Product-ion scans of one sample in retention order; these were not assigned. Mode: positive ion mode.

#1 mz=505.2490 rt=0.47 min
M/Z        rel_int
253.1268   18
236.0732   4
164.0632   3
163.0594   36
146.0522   8
145.0487   100
128.0410   4
127.0381   39
115.0383   3
109.0276   7
99.0434    4
97.0278    15
91.0384    4
85.0281    31
73.0645    9

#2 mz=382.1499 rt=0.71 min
M/Z        rel_int
382.1502   100
364.1383   11
297.1444   5
263.1084   6
262.1063   26
252.0717   24
234.1164   5
221.0806   6
220.1175   13
220.1004   10
206.0661   5
205.0524   5
204.0576   5
203.0893   5
203.0517   95
202.1086   8
202.0838   9
200.0426   12
188.0553   6
175.0759   4
162.0816   4
132.1014   8

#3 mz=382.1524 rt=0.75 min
M/Z        rel_int
382.1501   41
380.1387   4
322.1250   4
262.1066   6
252.0716   14
221.1209   3
220.1165   17
204.0543   7
203.0519   100
202.1066   12
200.0447   15
192.0480   3
191.0401   4
184.0963   3
170.0326   3
164.0309   5
136.0613   4
120.0769   3

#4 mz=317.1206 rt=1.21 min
M/Z        rel_int
317.1196   52
302.1776   35
282.1669   27
278.1746   20
277.1564   16
274.1766   28
264.1188   30
262.1443   31
256.1683   100
242.1514   52
234.1484   73
228.1389   21
224.1313   56
222.1463   43
222.1153   20
219.1268   18
214.1577   18
208.1352   37
205.1235   20
149.0595   34
127.0376   17
121.0634   23

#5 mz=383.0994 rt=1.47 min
M/Z        rel_int
365.0862   11
323.0775   4
305.0648   4
277.0730   8
263.0525   10
251.0555   5
249.0345   10
239.0513   6
233.0420   6
231.0674   4
223.0611   5
221.0393   8
219.0667   4
217.0491   5
209.0455   4
205.0508   7
204.0547   9
203.0522   100
193.0499   6
165.0551   10
143.0309   10
127.0372   14

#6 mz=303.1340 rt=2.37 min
M/Z        rel_int
303.1342   7
287.1830   4
286.1801   16
286.1279   3
285.1240   37
271.1573   5
267.1124   5
241.1742   4
240.1737   14
227.1630   3
226.1590   13
225.1008   3
224.0929   4
221.1071   3
208.0969   4
207.0907   9
196.1688   8
196.0950   13
195.0908   100
157.1328   7
137.0609   4
86.0959    4

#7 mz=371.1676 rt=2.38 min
M/Z        rel_int
371.1687   100
281.1300   5
211.1290   12
203.0534   29
201.0385   9
195.1330   5
153.1285   5

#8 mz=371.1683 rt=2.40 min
M/Z        rel_int
371.1683   100
299.1142   9
211.1326   8
204.0596   5
203.0539   31
190.1096   5
178.0905   6
177.0504   7

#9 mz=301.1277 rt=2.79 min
M/Z        rel_int
286.1806   17
286.1272   3
285.1230   40
267.1140   3
249.1019   5
240.1751   17
226.1568   13
225.1013   9
208.1003   3
207.0918   12
206.0855   5
196.0944   9
195.0909   100
182.0819   3
167.0704   6
137.0589   4
127.0393   4

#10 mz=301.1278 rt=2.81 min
M/Z        rel_int
286.1803   16
285.1248   52
284.1830   4
267.1166   4
246.1474   4
241.1397   4
241.0955   7
240.1763   7
226.1611   9
225.0943   5
224.0914   6
219.0969   5
213.0987   5
209.1042   5
207.0910   11
198.0617   6
196.0945   12
195.0918   100
167.0692   4
147.0418   6
109.0645   6
97.0282    4

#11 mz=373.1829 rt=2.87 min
M/Z        rel_int
373.1823   100
371.1670   55
358.1344   4
356.1755   3
355.1768   8
355.1353   3
328.1234   3
312.1191   4
301.1264   3
211.1288   2
203.0529   6
201.0399   3
193.0858   3
179.0724   5
177.0558   3
167.0676   3
153.1269   5
151.1098   4
137.0595   15
135.1174   4
109.0998   2
93.0714    4

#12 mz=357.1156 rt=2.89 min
M/Z        rel_int
357.1154   100
243.0811   5
208.0986   4
177.0550   4
153.1254   18

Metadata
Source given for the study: food metagenome
Instrument: maXis
Study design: A test dataset of diverse food samples (plant, meat, dairy, fish, processed foods) analysed by untargeted LC-MS/MS for a food ontology and metabolomics workshop. Each run is a different food item; no experimental intervention is designed.
Preparation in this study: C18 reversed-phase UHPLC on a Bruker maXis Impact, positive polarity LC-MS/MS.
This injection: setting: food; method: maXis Impact C18 RP-UHPLC positive mode; material: Raw Honey
Study: GFOP CMI workshop test data
